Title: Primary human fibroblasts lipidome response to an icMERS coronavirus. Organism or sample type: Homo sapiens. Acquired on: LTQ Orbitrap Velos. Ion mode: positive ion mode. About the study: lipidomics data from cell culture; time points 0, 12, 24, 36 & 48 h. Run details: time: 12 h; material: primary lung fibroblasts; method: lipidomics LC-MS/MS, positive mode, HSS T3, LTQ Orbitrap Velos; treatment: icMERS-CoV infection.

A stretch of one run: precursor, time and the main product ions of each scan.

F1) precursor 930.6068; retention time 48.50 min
287.0383 | 100; 465.3698 | 6; 469.4255 | 14; 470.4828 | 21; 483.4765 | 24
484.4679 | 22; 647.4949 | 11; 667.7703 | 5; 670.6481 | 5

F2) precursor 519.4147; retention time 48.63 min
209.1885 | 6; 264.3183 | 5; 432.4994 | 5; 459.4576 | 11; 461.5194 | 11
462.4561 | 7; 465.6797 | 6; 474.5063 | 6; 501.5591 | 100; 510.7700 | 10

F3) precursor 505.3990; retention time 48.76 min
177.2093 | 6; 181.1105 | 5; 236.2605 | 6; 277.3116 | 6; 283.0545 | 4
309.2722 | 4; 317.3069 | 7; 344.2013 | 4; 416.3798 | 6; 432.4343 | 7
447.5194 | 14; 461.4118 | 5; 469.5551 | 5; 486.8037 | 8; 487.6738 | 100
488.5378 | 20; 489.2147 | 9; 497.2585 | 14

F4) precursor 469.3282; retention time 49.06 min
171.0005 | 4; 183.9657 | 5; 199.1701 | 6; 201.1400 | 8; 227.1990 | 7
232.9250 | 5; 255.2625 | 7; 259.2116 | 7; 267.1994 | 7; 269.2569 | 5
270.2982 | 5; 275.1630 | 4; 296.0394 | 7; 310.3434 | 6; 311.2394 | 4
314.3395 | 4; 315.6750 | 5; 325.3144 | 5; 329.3452 | 82; 352.3395 | 8
353.3157 | 9; 385.4270 | 7; 402.6826 | 6; 408.7740 | 5; 409.4765 | 26
419.3773 | 7; 424.3792 | 7; 441.4733 | 5; 442.3401 | 11; 451.5503 | 94
452.5203 | 100; 460.4348 | 6

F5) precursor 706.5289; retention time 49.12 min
184.0383 | 100; 184.9915 | 24; 186.0280 | 11

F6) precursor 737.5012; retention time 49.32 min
146.9812 | 8; 184.0732 | 81; 185.0763 | 14; 185.2388 | 5; 248.1400 | 4
299.1422 | 11; 317.1533 | 7; 327.1762 | 10; 345.1860 | 6; 464.3314 | 4
549.3066 | 5; 552.5088 | 8; 554.4891 | 67; 605.3732 | 15; 639.2084 | 4
639.4400 | 100; 661.4395 | 18; 678.4777 | 12

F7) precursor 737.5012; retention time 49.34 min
183.9655 | 7; 483.4618 | 7; 551.6024 | 11; 552.5746 | 76; 554.6596 | 7
596.6316 | 7; 639.5508 | 100; 677.6634 | 6; 678.5805 | 61; 679.5411 | 51
719.8350 | 8

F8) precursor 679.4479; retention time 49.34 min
184.0734 | 6; 493.2504 | 7; 494.2531 | 16; 496.2686 | 8; 549.3120 | 20
550.3159 | 80; 552.3318 | 7; 605.3747 | 12; 606.3784 | 100; 662.4409 | 41

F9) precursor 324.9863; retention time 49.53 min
100.1111 | 15; 123.1156 | 6; 149.1666 | 15; 157.1666 | 7; 180.1348 | 8
185.2270 | 14; 197.1797 | 27; 205.1543 | 18; 209.0572 | 10; 264.2467 | 5
267.0512 | 17; 271.2057 | 6; 279.1304 | 10; 280.1842 | 10; 283.2898 | 8
289.3112 | 27; 295.2452 | 7; 297.2563 | 10; 307.3009 | 100; 311.2709 | 5

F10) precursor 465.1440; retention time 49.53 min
149.0448 | 23; 150.0442 | 7; 151.0414 | 10; 167.0554 | 4; 342.0182 | 20
343.0156 | 41; 344.0158 | 91; 360.0276 | 20; 361.0258 | 43; 362.0263 | 100
432.0865 | 42; 447.4226 | 4

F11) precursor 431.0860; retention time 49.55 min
341.0056 | 24; 342.0445 | 47; 343.0183 | 100; 359.0095 | 8; 360.0711 | 13
361.0051 | 30

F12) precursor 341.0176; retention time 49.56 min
91.0572 | 2; 324.9866 | 44; 326.9657 | 2; 341.0178 | 100

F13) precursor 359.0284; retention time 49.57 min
90.8645 | 81; 160.9710 | 97; 173.9899 | 100; 227.1217 | 91; 252.1737 | 97
266.1234 | 92; 315.2569 | 92

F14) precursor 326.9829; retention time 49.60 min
310.9617 | 1; 326.9843 | 100

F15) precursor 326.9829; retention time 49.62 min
121.0569 | 4; 169.0993 | 5; 174.9540 | 9; 221.1684 | 8; 249.1544 | 6
251.0434 | 100; 266.0838 | 9; 267.3115 | 17; 291.3615 | 5; 298.3709 | 6
309.3809 | 18; 310.3038 | 5

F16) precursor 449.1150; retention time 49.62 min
127.1499 | 5; 149.0446 | 32; 150.0436 | 13; 151.0414 | 29; 167.0562 | 5
225.0623 | 6; 227.0395 | 12; 326.9756 | 5; 341.9997 | 5; 343.0150 | 43
344.0146 | 29; 345.0129 | 88; 361.0257 | 55; 362.0254 | 30; 363.0232 | 100

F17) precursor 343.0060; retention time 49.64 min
240.3026 | 11; 324.3931 | 4; 326.1062 | 98; 327.1376 | 100; 329.0682 | 6

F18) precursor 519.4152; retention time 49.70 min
187.2016 | 5; 261.2101 | 9; 295.2595 | 5; 327.1788 | 8; 333.3823 | 5
375.2525 | 7; 393.2521 | 5; 411.4745 | 9; 413.2262 | 5; 417.6714 | 4
429.3542 | 5; 431.4597 | 5; 438.3420 | 5; 439.4491 | 6; 443.3931 | 4
447.4265 | 5; 457.6780 | 5; 459.5341 | 19; 461.5644 | 22; 462.3663 | 4
473.8401 | 6; 477.7813 | 6; 483.5046 | 9; 501.5902 | 100; 502.4318 | 14
505.3527 | 7; 510.7739 | 20

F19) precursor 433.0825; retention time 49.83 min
98.9839 | 14; 147.0655 | 6; 149.0447 | 39; 149.0625 | 5; 150.0438 | 12
151.0414 | 32; 167.0553 | 6; 169.0513 | 5; 226.0442 | 4; 227.0392 | 8
328.9809 | 7; 342.0180 | 9; 343.0151 | 54; 344.0152 | 45; 345.0131 | 92
360.0292 | 7; 361.0258 | 52; 362.0269 | 53; 363.0234 | 100; 433.0850 | 14

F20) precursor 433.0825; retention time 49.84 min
85.0782 | 11; 99.1270 | 5; 127.1027 | 18; 141.1043 | 26; 148.9428 | 7
275.1626 | 31; 289.2496 | 20; 293.2146 | 9; 307.2178 | 8; 320.9089 | 5
342.0500 | 7; 343.0828 | 47; 344.0805 | 48; 345.0680 | 100; 361.1108 | 11
362.0448 | 15; 363.0747 | 31; 416.4973 | 5

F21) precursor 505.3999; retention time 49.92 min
169.0869 | 8; 209.1720 | 6; 239.2008 | 4; 267.2479 | 6; 281.2195 | 10
351.3516 | 5; 384.2596 | 4; 403.4243 | 5; 405.4385 | 6; 435.1918 | 18
447.5054 | 9; 449.6531 | 6; 459.9026 | 6; 461.3119 | 7; 470.6992 | 6
486.5613 | 6; 487.5198 | 100; 488.3973 | 25; 496.8721 | 16

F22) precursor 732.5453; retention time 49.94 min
183.9433 | 100; 184.9474 | 25; 185.9869 | 10

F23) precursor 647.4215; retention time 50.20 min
479.2344 | 7; 535.2971 | 56; 591.3594 | 100; 647.4219 | 85

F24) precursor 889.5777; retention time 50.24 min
341.3852 | 8; 345.3265 | 12; 583.4799 | 6; 605.5232 | 4; 629.6945 | 100
829.6071 | 4; 831.8230 | 5; 871.8015 | 10

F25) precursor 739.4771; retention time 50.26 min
597.6022 | 5; 598.5551 | 100; 647.4374 | 5; 722.3193 | 10

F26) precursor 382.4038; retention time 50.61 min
85.0307 | 25; 88.0768 | 44; 93.0913 | 5; 113.1446 | 15; 114.1051 | 17
126.9993 | 14; 129.0905 | 22; 135.1411 | 7; 165.1299 | 13; 178.1058 | 10
182.1005 | 17; 184.0909 | 10; 193.1147 | 9; 200.1625 | 5; 203.2182 | 5
207.2245 | 9; 222.1209 | 28; 234.2385 | 8; 236.2468 | 5; 239.1910 | 8
269.3371 | 31; 278.1789 | 11; 313.2729 | 12; 314.3454 | 21; 324.2546 | 24
326.3911 | 100; 339.3236 | 8; 365.3831 | 96; 366.3603 | 18; 367.3635 | 7
373.2782 | 23

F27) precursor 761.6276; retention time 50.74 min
184.0656 | 100; 185.0604 | 12; 576.7505 | 25; 620.6266 | 5; 702.7009 | 5
703.6988 | 11; 718.7616 | 12; 743.8188 | 8; 744.9070 | 5

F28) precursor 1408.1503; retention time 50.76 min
703.6503 | 87; 704.6422 | 100; 705.6277 | 19; 718.7159 | 4; 886.7228 | 48
887.6996 | 66; 888.6908 | 16

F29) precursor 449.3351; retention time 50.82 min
85.1093 | 30; 86.1002 | 20; 99.1243 | 28; 100.0837 | 9; 123.0788 | 5
137.1190 | 7; 141.0385 | 78; 142.1529 | 61; 143.1672 | 15; 149.0191 | 7
149.9160 | 10; 151.1242 | 7; 165.1242 | 6; 205.2206 | 6; 289.0410 | 30
290.1125 | 79; 291.1983 | 96; 305.2530 | 4; 307.3311 | 11; 308.2582 | 29
309.2196 | 31; 393.4490 | 5; 403.4455 | 6; 413.4882 | 10; 417.4591 | 6
431.4664 | 100; 432.9780 | 39

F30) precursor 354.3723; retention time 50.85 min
77.0196 | 5; 83.1014 | 29; 85.1154 | 20; 86.0722 | 8; 87.9988 | 12
97.1102 | 31; 103.0808 | 10; 111.1368 | 11; 125.1185 | 8; 128.1679 | 9
144.1541 | 21; 158.1689 | 10; 164.1221 | 6; 170.0979 | 6; 172.1850 | 37
175.1306 | 5; 184.1927 | 47; 186.1981 | 43; 198.1936 | 15; 200.2453 | 82
212.1308 | 13; 214.2300 | 61; 226.2571 | 6; 228.2487 | 63; 240.2068 | 22
242.3051 | 100; 254.2287 | 26; 257.2471 | 11; 268.3196 | 15; 298.3209 | 88
307.3581 | 5; 324.3163 | 19

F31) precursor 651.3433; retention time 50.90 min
277.2536 | 11; 295.2459 | 100; 322.0817 | 45; 633.1687 | 9; 634.2795 | 81

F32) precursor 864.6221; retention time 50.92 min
120.9654 | 4; 125.0005 | 4; 184.0732 | 100; 236.0291 | 30; 237.0338 | 7
283.0185 | 5; 651.5253 | 7; 679.5633 | 12

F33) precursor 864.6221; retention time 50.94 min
236.0853 | 8; 679.6409 | 100; 749.6379 | 4; 779.7733 | 7; 805.4671 | 9
806.7620 | 69; 846.8080 | 11

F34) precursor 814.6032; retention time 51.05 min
628.8272 | 6; 629.6279 | 100; 673.5942 | 10; 756.6241 | 22

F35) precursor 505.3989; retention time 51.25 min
151.0882 | 5; 225.2614 | 4; 235.1622 | 4; 251.2048 | 4; 283.0899 | 4
297.3177 | 5; 375.4408 | 5; 393.4089 | 4; 443.9167 | 4; 447.2430 | 6
459.5495 | 5; 463.6935 | 5; 487.5923 | 100; 488.4731 | 22; 489.3697 | 6

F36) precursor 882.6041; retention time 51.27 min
183.9701 | 100; 185.0601 | 6; 552.4735 | 8; 623.6279 | 4; 626.2278 | 5
688.7253 | 6; 795.6550 | 38; 796.5380 | 4; 822.4196 | 10; 823.8075 | 9
824.7371 | 6; 865.0355 | 4

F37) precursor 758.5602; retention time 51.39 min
183.9889 | 100; 185.0829 | 24; 186.0095 | 11

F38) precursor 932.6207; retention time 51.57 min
286.9728 | 80; 476.4407 | 12; 486.1509 | 10; 509.7484 | 15; 524.4838 | 21
533.8497 | 12; 547.2076 | 13; 573.4113 | 28; 575.3627 | 9; 591.0771 | 16
595.4723 | 16; 627.4055 | 18; 628.0245 | 24; 648.3452 | 9; 649.5917 | 45
650.6558 | 24; 653.6752 | 14; 655.8475 | 19; 675.7835 | 9; 690.5670 | 24
728.8463 | 16; 758.9897 | 12; 769.5221 | 33; 773.1657 | 40; 784.7605 | 12
786.8526 | 18; 815.0473 | 18; 829.9471 | 28; 832.6632 | 22; 840.5198 | 14
857.0928 | 9; 867.4496 | 13; 872.7343 | 100; 873.6215 | 11; 874.6435 | 23
915.3604 | 30

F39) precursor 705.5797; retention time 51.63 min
184.0732 | 100; 185.0768 | 24; 186.0775 | 10

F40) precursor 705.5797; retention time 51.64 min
184.0041 | 100; 184.9909 | 25; 185.9948 | 8; 686.7259 | 5; 687.6620 | 10
